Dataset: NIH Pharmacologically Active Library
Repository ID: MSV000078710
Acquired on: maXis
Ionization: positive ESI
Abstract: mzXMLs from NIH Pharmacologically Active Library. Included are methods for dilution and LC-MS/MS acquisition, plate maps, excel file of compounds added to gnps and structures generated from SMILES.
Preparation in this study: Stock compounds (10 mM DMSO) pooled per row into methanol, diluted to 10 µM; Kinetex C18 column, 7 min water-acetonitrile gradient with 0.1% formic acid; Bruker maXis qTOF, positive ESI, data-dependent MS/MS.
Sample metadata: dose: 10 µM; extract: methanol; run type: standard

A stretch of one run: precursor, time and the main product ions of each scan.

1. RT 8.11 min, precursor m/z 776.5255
- high, over 30%: 109.077, 114.093, 439.199, 495.261, 551.320, 607.382
- mid, 10 to 30%: 110.083, 440.205, 496.270, 513.336, 552.322, 663.445, 664.466, 776.533

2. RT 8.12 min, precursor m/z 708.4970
- high, over 30%: 181.000, 439.203, 440.193, 495.269, 496.263, 551.357, 552.326, 607.398, 608.394, 648.429, 669.459
- mid, 10 to 30%: 170.154, 357.078, 594.229

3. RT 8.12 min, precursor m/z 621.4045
- high, over 30%: 163.125, 234.163, 242.958, 311.289, 437.281, 465.204, 493.376, 495.337, 514.523, 544.404, 570.393, 599.729, 619.388, 619.441

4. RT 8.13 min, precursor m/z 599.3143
- high, over 30%: 599.321
- mid, 10 to 30%: 101.062, 105.071, 149.132, 173.130, 199.147, 281.196, 371.222, 398.214, 484.022, 569.310, 592.237, 596.507, 597.416

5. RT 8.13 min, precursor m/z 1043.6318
- high, over 30%: 647.420, 691.410, 691.911, 692.412, 692.911
- mid, 10 to 30%: 592.360, 648.421, 693.407, 704.354, 720.377, 721.382
- low, up to 10%: 664.315, 693.909, 706.355

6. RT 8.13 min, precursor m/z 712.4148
- high, over 30%: 360.029, 379.307, 410.170, 439.197, 495.243, 496.264, 593.235, 608.236, 610.397, 647.404, 647.454, 648.332, 648.426, 687.476

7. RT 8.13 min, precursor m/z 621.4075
- high, over 30%: 619.386, 621.407
- mid, 10 to 30%: 147.107, 229.789, 242.962, 270.231, 351.228, 424.269, 450.051, 506.509, 609.915, 619.310, 619.400, 619.418

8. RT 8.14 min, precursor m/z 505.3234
- high, over 30%: 291.281, 321.117, 341.181, 365.907, 377.198, 411.199, 415.204, 443.341, 447.264, 461.242, 486.337, 503.298, 503.379, 503.463

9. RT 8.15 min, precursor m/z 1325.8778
- high, over 30%: 495.264, 551.327, 552.329, 607.388, 608.391, 663.452, 664.454
- mid, 10 to 30%: 439.203, 496.267, 665.460
- low, up to 10%: 440.210, 497.272, 553.334, 609.397

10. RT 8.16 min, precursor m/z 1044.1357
- high, over 30%: 647.420, 691.413, 691.914, 692.413, 692.917
- mid, 10 to 30%: 386.347, 648.418, 663.448, 664.301, 666.300, 693.412, 693.899, 720.382, 722.376

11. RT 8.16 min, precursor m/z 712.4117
- high, over 30%: 174.119, 336.842, 367.100, 403.271, 496.256, 552.196, 591.341, 608.261, 609.396, 614.541, 687.451, 688.493, 710.453, 710.808

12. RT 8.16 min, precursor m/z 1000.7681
- high, over 30%: 342.277, 495.261, 496.278, 551.327, 552.315, 607.386, 608.392, 663.452, 664.445, 665.444
- mid, 10 to 30%: 384.150, 439.206, 497.271, 553.341

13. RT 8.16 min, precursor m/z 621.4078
- high, over 30%: 621.416
- mid, 10 to 30%: 107.053, 451.463, 545.408, 617.851, 618.470, 619.412, 619.470
- low, up to 10%: 286.205, 384.232, 448.301, 473.181, 551.342, 570.860

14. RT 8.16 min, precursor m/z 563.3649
- high, over 30%: 136.116, 163.120, 213.082, 240.962, 265.187, 329.244, 340.263, 362.288, 378.223, 384.770, 420.176, 469.297, 561.378, 561.526

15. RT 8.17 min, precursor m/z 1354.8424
- high, over 30%: 691.408, 691.913, 692.409, 692.905
- mid, 10 to 30%: 647.415, 648.417, 685.436, 686.438, 687.438, 688.451, 693.408, 720.363, 722.378
- low, up to 10%: 1024.159

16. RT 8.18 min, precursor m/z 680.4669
- high, over 30%: 439.202, 495.265, 496.268, 551.327, 607.390
- mid, 10 to 30%: 327.077, 383.140, 440.205, 552.331, 608.391, 663.445
- low, up to 10%: 384.143, 497.272, 664.457

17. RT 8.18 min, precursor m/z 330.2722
- high, over 30%: 314.246
- mid, 10 to 30%: 67.888, 177.022, 202.114, 214.975, 232.177, 240.264, 245.178, 258.232, 267.188, 270.134, 301.141, 315.252, 316.269

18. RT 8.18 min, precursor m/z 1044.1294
- high, over 30%: 647.420, 691.414, 691.920, 692.412, 692.907
- mid, 10 to 30%: 385.289, 386.342, 591.346, 648.420, 662.437, 693.413, 694.404, 720.384, 723.379

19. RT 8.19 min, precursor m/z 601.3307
- high, over 30%: 109.100, 125.867, 178.166, 291.109, 295.137, 309.120, 334.734, 360.397, 377.183, 456.077, 467.195, 533.321, 598.391, 599.317

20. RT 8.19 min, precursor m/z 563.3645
- high, over 30%: 199.156, 208.988, 273.168, 283.287, 371.177, 379.130, 459.995, 465.124, 506.345, 517.336, 519.376, 560.367, 561.392, 561.489

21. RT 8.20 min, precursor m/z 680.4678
- high, over 30%: 383.141, 439.202, 495.265, 551.327, 607.388
- mid, 10 to 30%: 327.078, 440.204, 496.267, 552.330, 608.395, 664.460
- low, up to 10%: 384.147, 553.333, 663.454

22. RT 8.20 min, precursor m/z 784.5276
- high, over 30%: 122.096
- mid, 10 to 30%: 123.096, 124.087
- low, up to 10%: 106.064, 107.073, 439.203, 440.199, 495.262, 496.267, 551.329, 552.339, 607.391, 608.393, 663.454

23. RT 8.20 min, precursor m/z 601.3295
- high, over 30%: 121.096, 138.029, 187.098, 203.102, 214.167, 219.177, 225.050, 385.172, 462.055, 510.140, 563.371, 598.415, 599.322, 599.543

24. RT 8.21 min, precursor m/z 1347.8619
- high, over 30%: 685.434, 686.436
- mid, 10 to 30%: 687.442
- low, up to 10%: 607.401, 688.439, 691.407, 691.902, 691.921, 692.412, 720.362

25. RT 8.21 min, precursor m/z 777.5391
- high, over 30%: 114.092, 439.201, 495.262, 551.330, 607.381, 608.389, 663.449
- mid, 10 to 30%: 116.109, 144.088, 383.138, 496.256, 552.319, 609.376, 756.175

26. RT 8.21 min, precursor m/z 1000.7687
- high, over 30%: 439.199, 495.266, 496.269, 551.327, 607.387, 608.392, 663.452, 664.454
- mid, 10 to 30%: 552.329, 609.402
- low, up to 10%: 383.144, 440.205, 497.269, 553.337

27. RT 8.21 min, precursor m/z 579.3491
- high, over 30%: 197.130, 244.114, 298.218, 298.356, 310.307, 393.163, 431.173, 449.222, 451.218, 465.211, 505.282, 506.281, 576.925, 579.356

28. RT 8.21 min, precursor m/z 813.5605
- high, over 30%: 148.114, 150.128
- mid, 10 to 30%: 77.019, 136.112, 142.021, 147.089, 149.107, 151.125, 608.423, 669.307, 808.233
- low, up to 10%: 72.994, 121.085, 149.043

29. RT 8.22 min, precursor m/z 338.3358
- high, over 30%: 95.085, 100.077, 107.086, 109.102, 111.081, 114.090, 121.101, 125.096, 128.107, 135.116, 149.133, 296.331
- mid, 10 to 30%: 111.116, 170.157

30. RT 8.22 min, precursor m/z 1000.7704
- high, over 30%: 495.265, 496.268, 551.328, 607.390, 608.392, 663.453
- mid, 10 to 30%: 439.202, 552.331, 664.457
- low, up to 10%: 383.142, 440.205, 553.334, 609.393, 665.456
